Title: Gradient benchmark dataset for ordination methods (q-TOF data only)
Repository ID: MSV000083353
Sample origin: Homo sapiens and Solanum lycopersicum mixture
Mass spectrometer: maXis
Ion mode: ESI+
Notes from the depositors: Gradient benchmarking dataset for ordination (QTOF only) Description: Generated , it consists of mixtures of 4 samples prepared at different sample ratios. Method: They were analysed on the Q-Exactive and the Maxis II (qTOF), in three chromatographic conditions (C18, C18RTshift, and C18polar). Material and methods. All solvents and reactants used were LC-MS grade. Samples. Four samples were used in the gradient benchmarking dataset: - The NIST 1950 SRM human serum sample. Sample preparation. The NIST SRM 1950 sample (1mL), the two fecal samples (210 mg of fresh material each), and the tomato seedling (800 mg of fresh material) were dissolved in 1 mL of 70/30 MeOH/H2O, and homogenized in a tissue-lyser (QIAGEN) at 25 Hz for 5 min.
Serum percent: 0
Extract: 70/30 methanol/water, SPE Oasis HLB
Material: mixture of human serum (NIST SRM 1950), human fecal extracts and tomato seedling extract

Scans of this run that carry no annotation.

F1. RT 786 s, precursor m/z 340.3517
peakList = [(93.0687, 72), (100.0732, 57), (102.0900, 53), (107.0866, 46), (109.0991, 100), (114.0915, 74), (135.1157, 96), (149.1352, 60), (163.1471, 46), (284.2971, 49)]

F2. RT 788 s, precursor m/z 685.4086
peakList = [(95.0860, 23), (137.1330, 27), (195.0078, 19), (261.2166, 18), (317.2469, 23), (335.2546, 18), (337.2761, 18), (573.4835, 100), (574.4968, 55), (575.5001, 39)]

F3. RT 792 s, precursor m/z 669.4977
peakList = [(119.0790, 7), (161.1301, 8), (165.0887, 7), (201.1603, 7), (307.1929, 7), (322.2628, 6), (419.9906, 6), (494.4967, 13), (609.4798, 8), (669.5057, 100)]

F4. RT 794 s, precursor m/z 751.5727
peakList = [(182.0533, 7), (247.1669, 10), (321.2654, 11), (339.2663, 7), (345.1619, 14), (347.1841, 8), (357.2772, 100), (358.2799, 32), (359.2950, 10), (647.4268, 11)]

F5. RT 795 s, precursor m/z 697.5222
peakList = [(158.0791, 41), (201.1625, 50), (321.2564, 45), (339.2702, 97), (401.2671, 81), (402.2727, 45), (414.3040, 100), (415.2460, 60), (415.3029, 47), (417.2580, 56)]

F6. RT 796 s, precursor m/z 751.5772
peakList = [(175.1474, 8), (195.1297, 7), (221.1536, 10), (247.1696, 9), (264.1322, 8), (339.2672, 8), (345.1656, 25), (357.2781, 100), (358.2787, 20), (647.4214, 11)]

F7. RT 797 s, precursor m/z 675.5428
peakList = [(175.1473, 7), (215.1784, 8), (247.1688, 9), (261.1849, 9), (265.2521, 8), (311.2710, 7), (321.2565, 7), (339.2672, 16), (357.2778, 100), (358.2816, 25)]

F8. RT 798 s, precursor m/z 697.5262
peakList = [(133.0998, 13), (201.1608, 15), (323.2548, 100), (397.2632, 15), (401.2664, 51), (414.2995, 18), (415.2463, 38), (416.2535, 16), (573.4885, 14), (695.5053, 19)]

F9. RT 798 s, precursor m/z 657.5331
peakList = [(109.0966, 15), (163.1443, 11), (215.1816, 10), (247.1742, 13), (275.2064, 15), (323.2517, 13), (357.2744, 77), (358.2797, 23), (359.2553, 100), (360.2591, 22)]

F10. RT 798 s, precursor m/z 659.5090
peakList = [(215.1800, 14), (247.1682, 18), (323.2592, 12), (357.2770, 19), (358.2819, 9), (359.2569, 100), (360.2593, 17), (439.2051, 15), (495.2642, 24), (599.5096, 11)]

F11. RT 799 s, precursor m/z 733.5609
peakList = [(135.1141, 8), (184.0703, 11), (195.1374, 13), (203.1786, 12), (219.1756, 10), (249.1829, 13), (357.2789, 100), (358.2795, 26), (359.2920, 31), (360.2968, 10)]

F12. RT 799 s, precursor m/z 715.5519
peakList = [(163.1473, 25), (181.1205, 17), (195.1360, 23), (249.1823, 15), (263.1997, 17), (341.2828, 27), (357.2758, 100), (358.2810, 24), (359.2889, 58), (360.2989, 16)]

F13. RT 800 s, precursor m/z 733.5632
peakList = [(135.1157, 14), (149.1312, 14), (195.1381, 14), (221.1529, 10), (249.1844, 9), (339.2711, 11), (357.2768, 100), (358.2824, 22), (359.2914, 39), (360.2974, 13)]

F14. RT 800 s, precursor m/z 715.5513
peakList = [(135.1148, 11), (149.1309, 17), (163.1446, 12), (181.1195, 11), (195.1355, 18), (221.1546, 11), (341.2818, 16), (357.2788, 100), (358.2797, 21), (359.2929, 59)]

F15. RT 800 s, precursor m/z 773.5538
peakList = [(184.0739, 81), (185.0756, 21), (357.2762, 24), (358.2795, 34), (359.2906, 22), (415.2813, 100), (416.2900, 37), (417.2679, 22), (433.3032, 23), (771.5609, 22)]

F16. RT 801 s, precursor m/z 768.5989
peakList = [(163.1457, 10), (184.0724, 100), (185.0724, 12), (195.0044, 12), (195.1365, 10), (357.2321, 14), (357.2780, 76), (358.2806, 22), (359.2903, 34), (360.2964, 12)]

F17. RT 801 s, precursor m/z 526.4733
peakList = [(135.1182, 2), (224.2376, 27), (225.2422, 8), (236.2361, 100), (237.2383, 18), (254.2441, 9), (255.2494, 4), (272.2551, 2)]

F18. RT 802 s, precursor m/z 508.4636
peakList = [(93.0521, 4), (93.0690, 5), (95.0822, 4), (163.1127, 5), (224.2390, 28), (236.2377, 100), (237.2419, 18), (254.2489, 20), (262.2568, 4), (323.0854, 5)]

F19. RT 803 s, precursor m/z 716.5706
peakList = [(135.1153, 11), (177.1279, 9), (323.2739, 47), (324.2796, 12), (341.2832, 64), (342.2880, 14), (357.2765, 23), (359.2983, 13), (416.3143, 100), (417.3184, 32)]

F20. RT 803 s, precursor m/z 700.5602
peakList = [(252.2685, 12), (264.2675, 100), (265.2697, 19), (282.2806, 13), (283.2787, 3), (401.2591, 4), (502.4923, 4), (520.5082, 7), (682.5610, 3), (697.5297, 4)]

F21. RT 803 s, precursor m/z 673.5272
peakList = [(175.1476, 9), (193.1237, 12), (245.2260, 11), (247.1699, 9), (253.2531, 10), (281.2476, 14), (299.2573, 55), (339.2647, 13), (357.2777, 100), (358.2842, 26)]

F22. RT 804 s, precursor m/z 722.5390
peakList = [(148.9934, 11), (284.3009, 12), (495.2651, 14), (551.3274, 25), (552.3253, 16), (607.3904, 26), (608.3947, 12), (663.4532, 15), (685.4284, 17), (722.5476, 100)]

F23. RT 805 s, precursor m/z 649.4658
peakList = [(119.0832, 15), (237.1011, 16), (334.2421, 22), (396.2067, 24), (421.2649, 100), (422.2711, 18), (562.4399, 46), (563.4391, 29), (591.3439, 15), (647.4308, 14)]

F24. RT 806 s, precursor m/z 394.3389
peakList = [(123.1175, 16), (134.0944, 100), (153.0886, 12), (163.1081, 14), (179.0677, 14), (322.2503, 50), (323.2558, 33)]

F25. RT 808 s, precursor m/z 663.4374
peakList = [(383.1389, 8), (439.2032, 37), (440.2065, 13), (495.2626, 100), (496.2694, 27), (551.3244, 44), (552.3309, 17), (607.3862, 21), (608.3834, 6), (609.4017, 6)]

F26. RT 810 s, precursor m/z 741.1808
peakList = [(149.0423, 24), (167.0541, 35), (184.0721, 25), (225.0397, 22), (239.0942, 37), (299.0616, 100), (300.0631, 30), (344.9748, 24), (359.0287, 53), (415.0347, 25)]

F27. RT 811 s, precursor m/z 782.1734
peakList = [(184.0723, 100), (185.0763, 7), (299.0649, 3), (301.0604, 4), (355.0716, 5), (356.0702, 6), (357.0663, 11), (358.0664, 4), (360.0292, 4), (361.0246, 4)]

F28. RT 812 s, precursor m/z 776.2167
peakList = [(223.0631, 32), (225.0425, 15), (285.0080, 27), (299.0605, 52), (355.0696, 100), (356.0695, 29), (357.0699, 15), (359.0286, 43), (371.0996, 27), (429.0880, 17)]

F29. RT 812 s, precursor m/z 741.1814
peakList = [(149.0429, 25), (167.0538, 42), (225.0410, 27), (239.0939, 35), (281.0515, 20), (299.0612, 100), (300.0605, 23), (344.9741, 21), (359.0275, 62), (415.0362, 23)]

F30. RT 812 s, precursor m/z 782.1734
peakList = [(184.0726, 100), (285.0093, 5), (299.0609, 6), (301.0577, 9), (355.0700, 10), (356.0675, 11), (357.0684, 18), (358.0696, 8), (359.0283, 6), (361.0296, 7)]

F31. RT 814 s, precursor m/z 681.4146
peakList = [(425.1526, 25), (481.2129, 50), (495.2621, 21), (513.2414, 100), (514.2448, 28), (537.2753, 70), (569.3065, 61), (570.3024, 27), (591.3566, 23), (625.3657, 33)]

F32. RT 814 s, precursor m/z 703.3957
peakList = [(228.1452, 10), (401.2641, 10), (497.2790, 13), (645.3684, 26), (671.3837, 100), (672.3888, 46), (673.3950, 16), (685.4031, 11), (689.4027, 12), (700.5256, 10)]

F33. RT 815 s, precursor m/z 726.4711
peakList = [(495.2630, 12), (513.2324, 27), (552.3352, 19), (569.3019, 45), (570.3118, 13), (625.3635, 32), (626.3633, 23), (681.4290, 19), (685.4370, 100), (686.4377, 44)]

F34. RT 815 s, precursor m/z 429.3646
peakList = [(149.0959, 17), (163.1105, 15), (165.0892, 100), (173.1348, 12), (177.0901, 21), (177.1242, 10), (191.1031, 29), (205.1209, 24), (219.1388, 14), (427.3011, 9)]

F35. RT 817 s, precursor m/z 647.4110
peakList = [(193.0861, 20), (211.1090, 19), (277.1511, 19), (367.1046, 18), (423.1665, 40), (479.2355, 100), (480.2333, 35), (535.2914, 59), (536.2935, 20), (591.3615, 56)]

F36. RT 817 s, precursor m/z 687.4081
peakList = [(123.1165, 5), (135.1139, 5), (161.1356, 5), (573.4839, 12), (574.4989, 9), (575.4982, 12), (576.4990, 7), (655.4598, 5), (685.4368, 64), (687.4118, 100)]

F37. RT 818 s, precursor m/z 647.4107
peakList = [(147.1162, 14), (367.1063, 28), (423.1823, 39), (424.1718, 14), (479.2329, 94), (480.2393, 44), (535.2995, 100), (536.2983, 37), (591.3629, 72), (592.3748, 24)]

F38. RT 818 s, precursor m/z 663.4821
peakList = [(421.2674, 11), (439.2015, 25), (495.2684, 79), (496.2680, 30), (551.3287, 36), (552.3312, 14), (576.4528, 11), (591.3666, 14), (607.3928, 19), (663.4894, 100)]

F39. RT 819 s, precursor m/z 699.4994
peakList = [(315.2343, 9), (319.2335, 9), (401.2683, 15), (402.2702, 6), (417.2599, 100), (418.2657, 42), (573.4958, 7), (575.5057, 8), (671.3906, 10), (697.5078, 19)]

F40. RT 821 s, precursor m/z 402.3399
peakList = [(115.9613, 11), (136.0527, 17), (137.0580, 100), (138.0677, 16), (139.0693, 6), (150.0634, 13), (151.0754, 7), (177.0907, 76), (178.0967, 8), (191.1077, 6)]

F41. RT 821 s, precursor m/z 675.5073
peakList = [(125.0192, 9), (157.1035, 7), (193.1186, 7), (321.2409, 10), (375.2501, 100), (376.2549, 26), (615.4971, 7), (616.4994, 7), (673.5056, 7), (675.5161, 72)]

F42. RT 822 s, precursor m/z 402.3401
peakList = [(136.0502, 35), (137.0580, 100), (138.0654, 43), (149.0626, 7), (149.0963, 7), (150.0687, 19), (163.0726, 13), (177.0900, 92), (178.0968, 9), (192.1132, 6)]

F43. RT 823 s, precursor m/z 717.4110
peakList = [(402.2887, 24), (416.3029, 10), (497.2802, 29), (669.4053, 100), (670.4065, 56), (671.4152, 18), (687.4199, 12), (702.4023, 91), (703.4026, 55), (704.4126, 11)]

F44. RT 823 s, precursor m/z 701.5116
peakList = [(323.2527, 8), (401.2666, 100), (402.2613, 13), (417.2628, 13), (418.2633, 6), (575.5037, 12), (576.5064, 8), (641.5125, 20), (671.3839, 8), (699.5099, 19)]

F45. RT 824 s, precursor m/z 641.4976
peakList = [(106.0475, 23), (145.0591, 69), (163.0711, 9), (237.2216, 100), (266.2480, 67), (267.2495, 15), (294.2391, 41), (312.2496, 14), (381.2733, 25), (399.2862, 14)]

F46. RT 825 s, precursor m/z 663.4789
peakList = [(421.2655, 64), (422.2675, 18), (439.2029, 29), (495.2644, 100), (496.2695, 26), (551.3284, 48), (576.4600, 55), (577.4647, 23), (607.3906, 18), (645.4768, 21)]

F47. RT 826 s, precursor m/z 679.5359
peakList = [(113.0582, 30), (123.1163, 11), (135.1154, 13), (171.1145, 8), (187.1473, 9), (205.1570, 13), (219.2115, 10), (301.2525, 100), (302.2539, 15), (319.2636, 22)]

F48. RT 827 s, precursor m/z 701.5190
peakList = [(125.0184, 3), (323.2549, 5), (401.2650, 100), (402.2686, 23), (403.2729, 4), (599.4968, 2)]

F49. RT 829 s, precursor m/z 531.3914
peakList = [(149.0938, 11), (164.0826, 36), (165.0892, 100), (166.0931, 10), (205.1208, 11), (238.2539, 15), (256.2607, 17), (265.1093, 34), (430.3822, 33), (431.3754, 13)]

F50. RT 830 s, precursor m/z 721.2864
peakList = [(439.2050, 13), (495.2632, 44), (551.3279, 53), (552.3238, 17), (553.3867, 100), (554.3965, 21), (607.3951, 33), (608.3951, 21), (670.4077, 14), (703.4089, 19)]

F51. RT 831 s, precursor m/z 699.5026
peakList = [(301.2483, 3), (321.2387, 43), (322.2428, 7), (323.2566, 2), (401.2661, 100), (402.2688, 22), (403.2727, 4), (417.2607, 3), (597.4899, 3), (641.5152, 3)]

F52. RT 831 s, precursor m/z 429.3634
peakList = [(149.0957, 19), (151.0760, 10), (163.1100, 14), (165.0913, 100), (166.0941, 17), (167.0683, 12), (177.0903, 17), (191.1062, 23), (205.1227, 16), (219.1393, 10)]

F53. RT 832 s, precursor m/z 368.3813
peakList = [(95.0870, 5), (128.1421, 5), (130.1541, 18), (145.0975, 6), (256.2601, 9), (257.2612, 7), (312.3251, 28), (313.3272, 7), (366.3710, 5), (368.3865, 100)]

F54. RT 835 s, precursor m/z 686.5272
peakList = [(145.1022, 70), (213.1610, 54), (245.1547, 79), (309.2551, 73), (310.2568, 43), (337.2535, 89), (355.2610, 93), (573.4865, 100), (574.5013, 54), (575.5127, 86)]

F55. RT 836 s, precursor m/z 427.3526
peakList = [(149.0971, 23), (163.1131, 9), (165.0905, 100), (166.0908, 10), (177.0890, 14), (179.1024, 8), (187.1091, 10), (191.1075, 10), (205.1205, 35), (219.1381, 9)]

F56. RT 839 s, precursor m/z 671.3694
peakList = [(135.1136, 25), (225.0448, 17), (299.0568, 21), (311.2793, 16), (355.0684, 36), (669.5044, 100)]

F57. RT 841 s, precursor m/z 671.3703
peakList = [(121.1021, 59), (161.1335, 51), (201.1579, 48), (253.1008, 64), (321.2565, 49), (334.2821, 47), (415.3011, 53), (609.4847, 71), (669.4567, 62), (669.5079, 100)]

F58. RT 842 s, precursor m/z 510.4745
peakList = [(208.2047, 77), (209.2068, 13), (224.2375, 13), (226.2246, 8), (236.2370, 100), (237.2388, 22), (264.2683, 54), (265.2668, 16), (282.2787, 9), (283.2648, 14)]

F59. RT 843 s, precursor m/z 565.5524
peakList = [(193.0806, 5), (209.0779, 5), (281.2944, 17), (282.2768, 100), (283.2824, 25), (299.3054, 9), (309.3260, 22), (310.3084, 94), (311.3113, 21), (327.3424, 13)]

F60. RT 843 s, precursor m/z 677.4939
peakList = [(435.2840, 100), (439.2030, 31), (493.2466, 43), (495.2635, 66), (511.2596, 36), (549.3156, 61), (590.4758, 86), (591.4786, 31), (605.3682, 51), (661.4451, 37)]

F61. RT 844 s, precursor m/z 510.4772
peakList = [(196.2065, 12), (208.2054, 100), (209.2076, 16), (224.2337, 5), (226.2137, 12), (227.2189, 3), (236.2364, 20), (252.2733, 3), (256.2611, 3), (264.2696, 15)]

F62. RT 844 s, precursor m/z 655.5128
peakList = [(145.0587, 92), (163.0709, 27), (233.2248, 40), (251.2373, 47), (280.2640, 100), (308.2560, 75), (309.2616, 25), (326.2699, 34), (395.2878, 35), (413.2999, 35)]

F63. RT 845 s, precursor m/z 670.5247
peakList = [(145.0623, 27), (175.1486, 26), (201.1628, 28), (225.0381, 34), (239.0935, 26), (339.2670, 25), (359.0285, 24), (377.2650, 42), (414.3015, 100), (415.3069, 28)]

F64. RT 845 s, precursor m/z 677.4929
peakList = [(128.0299, 15), (348.2483, 26), (435.2804, 100), (436.2857, 16), (549.3108, 16), (590.4733, 62), (591.4823, 29), (592.4867, 13), (605.3768, 15), (659.4973, 23)]

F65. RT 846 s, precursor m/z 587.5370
peakList = [(193.0875, 28), (195.1020, 18), (197.0775, 19), (269.1390, 16), (455.9896, 13), (558.0191, 100), (559.0174, 17)]

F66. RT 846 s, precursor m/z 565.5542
peakList = [(281.2957, 19), (282.2781, 100), (283.2813, 19), (299.3043, 15), (300.3049, 5), (309.3245, 19), (310.3096, 96), (311.3140, 16), (327.3372, 15), (328.3364, 5)]

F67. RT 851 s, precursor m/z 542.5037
peakList = [(240.2686, 22), (252.2687, 83), (253.2710, 17), (256.2639, 28), (270.2780, 100), (272.2565, 27), (284.2928, 23), (311.2934, 27), (524.5017, 71), (525.5072, 33)]

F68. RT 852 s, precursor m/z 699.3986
peakList = [(81.0686, 47), (95.0762, 39), (123.1184, 35), (161.1297, 36), (183.0483, 35), (321.2771, 87), (403.2806, 55), (414.2987, 69), (415.3139, 43), (575.5106, 100)]

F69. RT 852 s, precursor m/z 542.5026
peakList = [(240.2670, 26), (252.2685, 87), (253.2690, 14), (270.2783, 100), (271.2843, 17), (272.2573, 21), (506.5012, 11), (524.5023, 75), (525.5104, 27), (540.5374, 9)]

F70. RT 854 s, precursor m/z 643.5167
peakList = [(95.0806, 5), (217.1226, 5), (251.1229, 5), (253.1305, 6), (321.2356, 8), (322.2423, 7), (323.2513, 9), (365.2673, 13), (641.5024, 33), (643.5253, 100)]

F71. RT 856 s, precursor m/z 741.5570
peakList = [(165.0936, 6), (567.3423, 6), (568.3301, 5), (591.3528, 5), (625.3580, 6), (639.5250, 10), (647.4293, 5), (681.4738, 4), (739.5439, 21), (741.5637, 100)]

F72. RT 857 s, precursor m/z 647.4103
peakList = [(423.1732, 14), (424.1764, 8), (479.2334, 53), (480.2308, 9), (535.2955, 100), (536.3009, 36), (537.2852, 6), (591.3624, 98), (592.3622, 40), (593.3683, 9)]

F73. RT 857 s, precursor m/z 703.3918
peakList = [(293.0922, 8), (301.2566, 8), (483.2295, 16), (484.2310, 8), (575.4998, 12), (645.3622, 17), (671.3873, 100), (672.3931, 34), (673.4000, 10), (701.4337, 21)]

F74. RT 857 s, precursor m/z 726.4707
peakList = [(535.2908, 28), (552.3378, 12), (591.3619, 42), (592.3626, 16), (608.3846, 11), (647.4197, 100), (648.4174, 48), (649.4285, 11), (685.4387, 42), (686.4394, 24)]

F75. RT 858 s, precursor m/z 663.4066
peakList = [(383.1403, 13), (439.2033, 36), (495.2641, 100), (496.2710, 35), (551.3243, 62), (552.3317, 27), (607.3607, 40), (608.3487, 18), (608.3922, 23), (663.4119, 38)]

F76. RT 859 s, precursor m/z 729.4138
peakList = [(535.3010, 8), (591.3607, 10), (592.3633, 6), (647.4218, 27), (648.4243, 13), (683.4160, 9), (684.4293, 6), (685.4378, 22), (686.4317, 18), (729.4232, 100)]

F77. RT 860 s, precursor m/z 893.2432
peakList = [(223.0658, 19), (239.0982, 28), (285.0098, 17), (299.0621, 30), (355.0692, 100), (356.0727, 25), (359.0298, 29), (360.0294, 17), (371.1017, 17), (429.0895, 16)]

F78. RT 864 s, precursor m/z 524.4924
peakList = [(221.0800, 4), (247.2441, 2), (252.2663, 14), (253.2689, 4), (254.2561, 3), (264.2668, 100), (265.2693, 16), (266.2765, 4), (282.2785, 12), (283.2853, 4)]

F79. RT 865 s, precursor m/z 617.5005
peakList = [(190.9740, 18), (270.0011, 17), (334.2378, 32), (391.9787, 17), (393.9672, 43), (455.9893, 31), (475.9984, 26), (477.9952, 43), (540.0035, 100), (558.0129, 64)]

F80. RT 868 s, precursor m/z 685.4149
peakList = [(95.0497, 13), (109.1002, 25), (323.2630, 14), (399.2065, 12), (414.2941, 13), (573.4799, 18), (574.4932, 26), (575.4966, 30), (682.5468, 100), (683.5286, 62)]

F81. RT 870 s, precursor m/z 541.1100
peakList = [(123.0362, 11), (209.0740, 12), (256.2622, 100), (257.2647, 14), (274.2733, 14), (283.2611, 23), (284.2579, 17), (284.2948, 46), (301.0639, 15), (311.2910, 55)]

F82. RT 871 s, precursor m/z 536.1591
peakList = [(149.0422, 20), (167.0562, 37), (239.0952, 18), (262.2520, 39), (281.0517, 14), (282.2792, 38), (299.0633, 100), (300.0631, 25), (326.9726, 11), (336.7969, 12)]

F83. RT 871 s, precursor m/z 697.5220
peakList = [(303.2698, 22), (335.2527, 86), (336.2667, 30), (388.1684, 25), (417.2599, 23), (528.2778, 22), (575.5078, 24), (591.3522, 35), (647.4194, 22), (695.5215, 100)]

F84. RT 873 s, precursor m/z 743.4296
peakList = [(121.0605, 7), (148.9945, 18), (181.0869, 7), (311.1160, 7), (592.3693, 7), (619.4727, 19), (702.4054, 26), (740.5203, 6), (741.4548, 31), (743.4404, 100)]

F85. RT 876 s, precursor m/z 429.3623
peakList = [(163.1106, 18), (164.0803, 10), (165.0905, 100), (166.0948, 8), (175.1105, 7), (177.0897, 26), (191.1047, 20), (205.1218, 21), (206.1219, 7), (219.1399, 8)]

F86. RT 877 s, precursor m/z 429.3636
peakList = [(137.0938, 6), (149.0942, 7), (163.1110, 13), (164.0822, 14), (165.0898, 100), (166.0938, 10), (177.0888, 17), (191.1054, 16), (205.1224, 18), (219.1383, 11)]

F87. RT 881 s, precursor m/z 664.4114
peakList = [(383.1425, 19), (405.3452, 28), (439.2054, 51), (495.2643, 100), (496.2722, 38), (497.2681, 14), (551.3275, 72), (552.3330, 26), (607.3915, 29), (608.3944, 14)]

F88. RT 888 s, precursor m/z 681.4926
peakList = [(113.0572, 3), (125.0189, 3), (401.2662, 100), (402.2684, 21), (403.2738, 3), (495.2709, 2), (579.4754, 2)]

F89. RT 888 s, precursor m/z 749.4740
peakList = [(138.1374, 5), (401.2667, 55), (402.2560, 9), (681.5057, 100), (682.5095, 38), (709.3839, 10)]

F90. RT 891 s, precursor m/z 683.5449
peakList = [(125.0192, 2), (135.0411, 3), (401.2656, 100), (402.2687, 27), (403.2762, 5), (621.4781, 3), (681.5076, 59)]

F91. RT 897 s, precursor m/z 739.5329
peakList = [(159.1217, 66), (223.0918, 63), (265.1380, 81), (355.1273, 65), (378.2589, 100), (567.3369, 63), (647.4241, 65), (703.5540, 82), (737.4736, 70), (737.5529, 69)]

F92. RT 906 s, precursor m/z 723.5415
peakList = [(149.0002, 2), (361.2704, 6), (445.2928, 29), (446.2954, 6), (447.2960, 1), (597.4869, 2), (663.5258, 2), (685.4289, 8), (686.4330, 3), (723.5511, 100)]

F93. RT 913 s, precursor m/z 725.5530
peakList = [(93.0677, 5), (148.9951, 20), (293.1478, 6), (339.1404, 5), (575.5071, 11), (597.4838, 10), (685.4374, 100), (686.4373, 40), (723.4872, 8), (723.5508, 14)]

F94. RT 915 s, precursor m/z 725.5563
peakList = [(148.9968, 16), (363.2861, 25), (597.4759, 9), (623.3948, 6), (665.5451, 11), (685.3578, 8), (685.4365, 100), (686.4387, 31), (723.4890, 6), (723.5618, 6)]

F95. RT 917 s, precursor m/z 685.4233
peakList = [(323.1535, 100), (683.4150, 82), (683.5452, 100)]

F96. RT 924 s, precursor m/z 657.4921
peakList = [(121.0595, 3), (125.0221, 5), (181.0806, 4), (211.0985, 4), (375.2025, 3), (375.2519, 17), (376.2608, 4), (377.2656, 100), (378.2692, 23), (401.2588, 3)]

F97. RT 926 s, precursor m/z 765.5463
peakList = [(176.0712, 23), (209.0768, 24), (255.0932, 24), (403.2823, 100), (404.2887, 45), (405.2931, 23), (699.5063, 23), (699.5490, 24), (705.5408, 33), (706.5233, 26)]

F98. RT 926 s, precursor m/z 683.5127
peakList = [(343.2574, 14), (401.2662, 100), (402.2722, 27), (403.2875, 40), (405.3059, 21), (496.2701, 17), (623.5021, 32), (624.4838, 12), (625.5029, 12), (683.5214, 87)]

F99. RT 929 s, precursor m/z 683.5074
peakList = [(125.0204, 7), (401.2648, 100), (402.2308, 3), (402.2718, 22), (403.1968, 3), (403.2756, 20), (404.2761, 10), (406.2535, 3), (447.2884, 3), (623.4849, 3)]

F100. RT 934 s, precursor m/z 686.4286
peakList = [(125.0203, 3), (299.2337, 4), (401.2677, 100), (402.2699, 49), (403.2777, 6), (683.5214, 52), (684.5237, 36), (686.4356, 63)]
